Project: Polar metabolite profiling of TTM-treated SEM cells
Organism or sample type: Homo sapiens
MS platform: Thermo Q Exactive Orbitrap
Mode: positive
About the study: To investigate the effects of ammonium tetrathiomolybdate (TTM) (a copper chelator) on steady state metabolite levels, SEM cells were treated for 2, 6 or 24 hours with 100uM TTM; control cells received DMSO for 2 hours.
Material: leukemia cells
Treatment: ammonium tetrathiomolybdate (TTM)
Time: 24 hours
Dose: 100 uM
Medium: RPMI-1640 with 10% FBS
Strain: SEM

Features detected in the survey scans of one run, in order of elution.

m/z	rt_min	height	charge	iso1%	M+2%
175.108	14.33	9.2e4	-	-	-
175.112	14.37	3.5e5	-	-	-
305.135	14.37	3.2e5	-	-	-
175.113	14.37	2.9e5	-	-	-
253.097	14.37	1.2e5	-	-	-
176.117	14.39	7.2e5	-	-	-
213.088	14.39	7.6e4	-	-	-
158.093	14.41	5.3e5	-	-	-
130.098	14.41	4.7e5	-	-	-
138.106	14.41	2.0e5	-	-	-
70.065	14.41	1.4e5	-	-	-
326.013	14.41	1.1e5	-	-	-
157.109	14.41	8.6e4	-	-	-
80.050	14.41	7.3e4	-	-	-
184.125	14.43	8.0e5	-	-	-
116.071	14.43	3.4e5	-	-	-
304.031	14.43	2.5e5	-	-	-
219.083	14.43	1.5e5	-	-	-
286.250	14.43	1.2e5	-	-	-
136.062	14.43	1.0e5	-	-	-
175.126	14.45	3.0e5	-	-	-
175.130	14.45	1.8e5	-	-	-
185.119	14.45	1.4e5	-	-	-
185.135	14.45	1.1e5	-	-	-
243.098	14.47	2.2e5	-	-	-
177.123	14.47	1.8e5	-	-	-
167.104	14.49	1.2e5	-	-	-
127.098	14.49	1.1e5	-	-	-
122.085	14.49	1.1e5	-	-	-
197.102	14.51	4.6e5	-	-	-
207.110	14.51	1.6e5	-	-	-
185.119	14.55	1.3e5	-	-	-
184.131	14.57	2.6e5	-	-	-
187.132	14.57	8.9e4	-	-	-
312.229	14.57	7.7e4	-	-	-
714.729	14.61	1.1e5	-	-	-
272.145	14.71	9.3e4	-	-	-
136.062	14.73	9.5e4	-	-	-
293.197	14.77	7.4e4	-	-	-
175.113	14.79	1.4e5	-	-	-
136.062	14.85	8.1e4	-	-	-
189.135	14.93	1.6e5	-	-	-
183.077	14.96	1.3e5	-	-	-
341.219	15.04	1.0e5	-	-	-
165.068	15.04	8.2e4	-	-	-
136.062	15.04	7.4e4	-	-	-
98.072	15.12	1.2e5	-	-	-
136.062	15.22	7.5e4	-	-	-
179.036	15.30	2.6e5	-	-	-
164.007	15.30	1.4e5	-	-	-
115.076	15.30	8.5e4	-	-	-
180.110	15.30	8.4e4	-	-	-
162.009	15.32	3.0e5	-	-	-
181.034	15.32	1.3e5	-	-	-
205.083	15.52	1.0e5	-	-	-
113.067	15.54	7.9e4	-	-	-
136.062	15.60	7.7e4	-	-	-
113.075	15.62	7.3e4	-	-	-
113.067	15.66	7.7e4	-	-	-
128.954	15.72	5.0e5	-	-	-
147.077	15.76	6.0e5	-	-	-
177.088	15.76	3.5e5	-	-	-
104.107	15.76	2.9e5	-	-	-
159.077	15.76	2.2e5	-	-	-
117.066	15.76	1.6e5	-	-	-
136.063	15.76	1.3e5	-	-	-
169.098	15.76	1.3e5	-	-	-
304.249	15.76	1.1e5	-	-	-
203.103	15.76	1.0e5	-	-	-
215.103	15.76	9.3e4	-	-	-
126.067	15.76	9.1e4	-	-	-
157.098	15.76	8.1e4	-	-	-
98.072	15.78	2.7e5	-	-	-
113.075	15.80	8.5e4	-	-	-
153.091	15.84	8.8e4	-	-	-
125.108	15.84	7.5e4	-	-	-
96.045	15.86	1.3e5	-	-	-
114.068	15.86	1.2e5	-	-	-
195.088	15.86	1.1e5	-	-	-
193.144	15.86	1.0e5	-	-	-
233.915	15.92	1.0e5	-	-	-
113.067	15.92	9.1e4	-	-	-
222.113	15.92	8.9e4	-	-	-
149.060	15.94	1.4e5	-	-	-
100.076	15.96	1.2e5	-	-	-
106.087	15.96	8.3e4	-	-	-
437.347	15.96	7.3e4	-	-	-
396.917	16.00	1.0e5	-	-	-
329.006	16.02	5.0e5	-	-	-
156.139	16.02	1.9e5	-	-	-
169.086	16.02	7.3e4	-	-	-
199.170	16.04	1.3e5	-	-	-
212.129	16.04	1.0e5	-	-	-
383.219	16.08	9.4e4	-	-	-
188.129	16.08	7.5e4	-	-	-
167.107	16.10	8.4e4	-	-	-
180.102	16.12	7.5e4	-	-	-
190.051	16.14	1.4e5	-	-	-
240.143	16.14	1.0e5	-	-	-
142.123	16.14	8.5e4	-	-	-
183.102	16.14	7.3e4	-	-	-
428.277	16.16	3.2e5	-	-	-
180.045	16.16	1.8e5	-	-	-
331.003	16.16	1.7e5	-	-	-
214.100	16.16	1.0e5	-	-	-
150.027	16.16	9.6e4	-	-	-
203.184	16.16	9.1e4	-	-	-
212.106	16.16	8.4e4	-	-	-
294.228	16.16	7.6e4	-	-	-
268.105	16.16	7.3e4	-	-	-
200.165	16.18	7.3e4	-	-	-
244.191	16.20	2.0e5	-	-	-
400.245	16.20	1.1e5	-	-	-
277.201	16.20	1.1e5	-	-	-
217.192	16.20	1.1e5	-	-	-
86.060	16.20	1.1e5	-	-	-
339.265	16.20	8.4e4	-	-	-
82.014	16.20	8.3e4	-	-	-
460.271	16.20	7.4e4	-	-	-
239.140	16.22	6.6e5	-	-	-
284.198	16.22	5.1e5	1	15	-
168.139	16.22	4.4e5	1	12	-
171.150	16.22	3.1e5	-	-	-
158.166	16.22	2.8e5	-	-	-
436.343	16.22	2.4e5	-	-	-
109.102	16.22	2.1e5	-	-	-
170.118	16.22	2.1e5	1	18	101
241.155	16.22	1.6e5	-	-	-
448.365	16.22	1.5e5	-	-	-
399.252	16.22	1.5e5	-	-	-
198.150	16.22	1.4e5	-	-	-
89.108	16.22	1.4e5	-	-	-
198.113	16.22	1.4e5	-	-	-
117.139	16.22	1.3e5	-	-	-
101.071	16.22	1.2e5	-	-	-
229.200	16.22	1.1e5	-	-	-
273.254	16.22	1.1e5	-	-	-
313.177	16.22	1.1e5	-	-	-
103.956	16.22	9.5e4	-	-	-
156.102	16.22	8.4e4	-	-	-
328.224	16.22	8.3e4	-	-	-
311.270	16.22	8.2e4	-	-	-
415.213	16.22	8.0e4	-	-	-
155.118	16.22	8.0e4	-	-	-
196.170	16.22	7.6e4	-	-	-
358.202	16.22	7.4e4	-	-	-
200.129	16.22	7.4e4	-	-	-
126.092	16.22	7.3e4	-	-	-
327.009	16.24	5.4e5	-	-	-
193.134	16.24	2.4e5	-	-	-
155.107	16.24	2.2e5	-	-	-
235.914	16.24	8.4e4	-	-	-
205.087	16.26	1.0e5	-	-	-
252.160	16.26	9.3e4	-	-	-
154.087	16.26	8.6e4	-	-	-
464.375	16.26	7.6e4	-	-	-
279.160	16.28	2.6e5	1	24	-
173.118	16.28	9.3e4	-	-	-
212.085	16.28	8.3e4	-	-	-
169.134	16.30	9.8e4	-	-	-
236.165	16.36	9.4e4	-	-	-
185.093	16.40	5.4e5	-	-	-
147.077	16.40	3.9e5	-	-	-
104.107	16.40	2.4e5	-	-	-
111.056	16.40	2.1e5	-	-	-
177.088	16.40	2.1e5	-	-	-
139.051	16.40	1.9e5	-	-	-
159.077	16.40	1.7e5	-	-	-
143.082	16.40	1.5e5	-	-	-
117.066	16.40	1.5e5	-	-	-
174.088	16.40	1.5e5	-	-	-
129.066	16.40	1.4e5	-	-	-
154.991	16.40	1.3e5	-	-	-
141.066	16.40	1.3e5	-	-	-
127.051	16.40	1.3e5	-	-	-
168.070	16.40	1.3e5	-	-	-
254.176	16.40	1.2e5	-	-	-
173.093	16.40	1.0e5	-	-	-
99.056	16.40	9.7e4	-	-	-
203.103	16.40	9.4e4	-	-	-
199.109	16.40	9.1e4	-	-	-
252.145	16.44	7.8e4	-	-	-
391.962	16.63	9.7e4	-	-	-
185.093	17.01	2.9e5	-	-	-
250.052	17.13	1.5e5	-	-	-
117.114	17.13	1.2e5	-	-	-
180.110	17.31	7.5e4	-	-	-
147.077	17.33	2.6e5	-	-	-
98.072	17.33	2.2e5	-	-	-
117.066	17.33	1.4e5	-	-	-
177.088	17.33	1.0e5	-	-	-
440.945	17.43	1.5e5	-	-	-
98.072	17.47	1.6e5	-	-	-
311.946	17.51	7.5e4	-	-	-
400.889	17.57	1.5e5	-	-	-
378.902	17.57	7.7e4	-	-	-
375.938	17.79	1.1e5	-	-	-
193.095	17.79	8.8e4	-	-	-
163.133	17.81	1.1e5	-	-	-
182.078	17.81	1.0e5	-	-	-
351.938	17.83	1.4e5	-	-	-
304.900	17.83	9.3e4	-	-	-
197.018	17.83	7.4e4	-	-	-
161.051	17.93	1.0e5	-	-	-
438.843	17.93	7.9e4	-	-	-
143.040	17.95	2.0e5	-	-	-
278.904	17.95	1.3e5	-	-	-
322.911	17.95	1.0e5	-	-	-
218.937	17.95	9.3e4	-	-	-
74.098	18.02	1.4e5	-	-	-
374.905	18.04	2.0e5	-	-	-
452.882	18.04	1.5e5	-	-	-
140.960	18.06	9.6e4	-	-	-
120.973	18.10	1.1e5	-	-	-
300.886	18.10	7.7e4	-	-	-
422.870	18.10	7.4e4	-	-	-
186.945	18.16	2.6e5	1	13	14
202.922	18.16	1.6e5	-	-	-
296.927	18.16	9.3e4	-	-	-
226.937	18.18	2.0e5	-	-	-
202.934	18.18	1.1e5	-	-	-
184.920	18.18	9.1e4	-	-	-
164.931	18.18	8.0e4	-	-	-
290.885	18.20	2.4e5	-	-	-
292.909	18.20	1.8e5	-	-	-
356.857	18.20	1.7e5	-	-	-
308.887	18.20	9.7e4	-	-	-
374.858	18.20	7.6e4	-	-	-
358.881	18.22	1.4e5	-	-	-
396.850	18.22	1.3e5	-	-	-
464.846	18.22	1.2e5	-	-	-
105.066	18.22	1.1e5	-	-	-
462.822	18.22	1.1e5	-	-	-
319.896	18.22	8.4e4	-	-	-
570.811	18.22	7.6e4	-	-	-
202.069	18.24	1.4e5	-	-	-
75.056	18.26	1.4e5	-	-	-
253.181	18.26	7.5e4	-	-	-
250.178	18.29	1.2e5	-	-	-
179.036	18.31	4.1e5	-	-	-
181.034	18.31	2.0e5	-	-	-
218.187	18.31	1.5e5	-	-	-
405.201	18.31	1.2e5	-	-	-
147.169	18.31	8.3e4	-	-	-
251.001	18.33	1.2e5	-	-	-
140.972	18.35	1.9e5	-	-	-
214.228	18.37	1.5e5	-	-	-
160.181	18.39	2.8e5	-	-	-
149.118	18.39	1.2e5	-	-	-
420.320	18.39	9.4e4	-	-	-
286.929	18.43	2.2e5	-	-	-
252.026	18.43	1.4e5	-	-	-
398.874	18.43	1.3e5	-	-	-
79.021	18.43	1.1e5	-	-	-
740.787	18.45	3.8e5	-	-	-
413.267	18.45	2.6e5	-	-	-
594.835	18.45	2.2e5	-	-	-
342.898	18.47	4.4e5	-	-	-
939.752	18.47	3.5e5	-	-	-
959.759	18.47	3.4e5	-	-	-
811.805	18.49	8.2e5	-	-	-
234.928	18.49	8.1e5	-	-	-
82.027	18.49	4.9e5	-	-	-
908.750	18.49	3.5e5	-	-	-
870.705	18.49	3.2e5	-	-	-
166.975	18.49	3.1e5	-	-	-
877.750	18.49	2.6e5	-	-	-
970.749	18.49	2.3e5	-	-	-
740.817	18.49	2.3e5	-	-	-
442.902	18.49	2.1e5	-	-	-
678.772	18.49	2.0e5	-	-	-
466.889	18.49	1.9e5	-	-	-
299.184	18.49	1.8e5	-	-	-
90.977	18.49	1.6e5	-	-	-
637.797	18.51	5.7e5	-	-	-
215.126	18.51	4.5e5	-	-	-
897.760	18.51	4.3e5	-	-	-
615.815	18.51	3.8e5	-	-	-
762.767	18.51	3.2e5	-	-	-
823.799	18.51	2.7e5	-	-	-
700.799	18.51	2.7e5	-	-	-
656.834	18.51	2.5e5	-	-	-
773.758	18.51	2.1e5	-	-	-
802.819	18.51	1.9e5	-	-	-
73.197	18.51	1.8e5	-	-	-
919.741	18.51	1.6e5	-	-	-
317.194	18.51	1.5e5	-	-	-
296.052	18.51	1.5e5	-	-	-
846.750	18.51	1.3e5	-	-	-
404.888	18.53	5.8e5	-	-	-
128.944	18.53	5.5e5	-	-	-
709.786	18.53	3.7e5	-	-	-
340.866	18.53	3.6e5	-	-	-
250.949	18.53	3.1e5	-	-	-
888.744	18.53	2.9e5	-	-	-
477.847	18.53	2.3e5	-	-	-
689.776	18.53	2.0e5	-	-	-
655.333	18.53	1.7e5	-	-	-
315.179	18.53	1.7e5	-	-	-
72.757	18.53	1.7e5	-	-	-
70.316	18.53	1.3e5	-	-	-
853.796	18.54	8.4e5	-	-	-
707.813	18.54	8.3e5	-	-	-
665.822	18.54	8.2e5	-	-	-
274.925	18.54	8.1e5	-	-	-
778.832	18.54	7.6e5	-	-	-
833.787	18.54	7.3e5	-	-	-
687.803	18.54	6.9e5	-	-	-
917.770	18.54	6.4e5	-	-	-
729.795	18.54	5.9e5	-	-	-
758.822	18.54	5.4e5	-	-	-
499.830	18.54	4.4e5	-	-	-
739.316	18.54	3.7e5	2	109	-
824.768	18.54	3.5e5	-	-	-
234.902	18.54	3.3e5	-	-	-
708.314	18.54	2.9e5	-	-	-
157.084	18.54	2.8e5	-	-	-
616.816	18.54	2.7e5	-	-	-
572.806	18.54	2.6e5	-	-	-
514.835	18.54	2.6e5	-	-	-
466.857	18.54	2.3e5	-	-	-
84.964	18.54	2.2e5	-	-	-
660.781	18.54	2.0e5	-	-	-
72.758	18.54	1.9e5	-	-	-
528.856	18.54	1.9e5	-	-	-
213.110	18.54	1.8e5	-	-	-
70.754	18.54	1.8e5	-	-	-
74.096	18.54	1.6e5	-	-	-
91.727	18.54	1.4e5	-	-	-
85.220	18.54	1.3e5	-	-	-
79.647	18.54	1.2e5	-	-	-
408.870	18.56	7.4e5	-	-	-
581.840	18.56	7.2e5	-	-	-
656.803	18.56	6.3e5	-	-	-
603.822	18.56	6.3e5	-	-	-
954.688	18.56	5.7e5	-	-	-
625.789	18.56	5.7e5	-	-	-
539.849	18.56	5.2e5	-	-	-
674.839	18.56	5.2e5	-	-	-
932.706	18.56	5.2e5	-	-	-
104.009	18.56	5.0e5	-	-	-
866.763	18.56	5.0e5	-	-	-
358.919	18.56	5.0e5	-	-	-
519.840	18.56	4.9e5	-	-	-
848.722	18.56	4.9e5	-	-	-
910.724	18.56	4.2e5	-	-	-
793.768	18.56	4.0e5	-	-	-
169.980	18.56	4.0e5	-	-	-
236.934	18.56	3.4e5	-	-	-
750.305	18.56	3.3e5	-	-	-
719.307	18.56	3.2e5	-	-	-
194.115	18.56	3.1e5	-	-	-
700.769	18.56	2.7e5	-	-	-
678.783	18.56	2.6e5	-	-	-
213.147	18.56	2.6e5	-	-	-
638.799	18.56	2.5e5	-	-	-
248.932	18.56	2.4e5	-	-	-
946.795	18.56	2.1e5	-	-	-
462.879	18.56	1.9e5	-	-	-
77.643	18.56	1.8e5	-	-	-
77.642	18.56	1.7e5	-	-	-
969.781	18.56	1.6e5	-	-	-
864.787	18.58	8.2e5	-	-	-
718.804	18.58	7.9e5	-	-	-
612.840	18.58	7.6e5	-	-	-
771.786	18.58	6.3e5	-	-	-
466.843	18.58	5.9e5	-	-	-
895.787	18.58	5.9e5	-	-	-
990.761	18.58	5.8e5	-	-	-
751.776	18.58	5.3e5	-	-	-
948.769	18.58	5.2e5	-	-	-
842.804	18.58	5.0e5	-	-	-
526.833	18.58	4.6e5	-	-	-
105.043	18.58	4.5e5	-	-	-
601.849	18.58	4.3e5	-	-	-
937.779	18.58	4.0e5	-	-	-
886.768	18.58	3.9e5	-	-	-
812.307	18.58	3.7e5	-	-	-
583.812	18.58	3.2e5	-	-	-
261.131	18.58	2.8e5	-	-	-
697.324	18.58	2.8e5	-	-	-
815.750	18.58	2.8e5	-	-	-
837.730	18.58	2.6e5	-	-	-
259.152	18.58	2.5e5	-	-	-
173.079	18.58	2.4e5	-	-	-
497.858	18.58	2.4e5	-	-	-
75.201	18.58	2.2e5	-	-	-
210.943	18.58	2.2e5	-	-	-
130.678	18.58	1.9e5	-	-	-
784.780	18.58	1.8e5	-	-	-
127.264	18.58	1.8e5	-	-	-
104.993	18.58	1.8e5	-	-	-
657.305	18.58	1.5e5	-	-	-
102.974	18.58	1.5e5	-	-	-
82.089	18.58	1.2e5	-	-	-
70.315	18.58	1.1e5	-	-	-
802.787	18.60	6.8e5	-	-	-
561.831	18.60	6.5e5	-	-	-
217.105	18.60	6.2e5	-	-	-
645.813	18.60	5.5e5	-	-	-
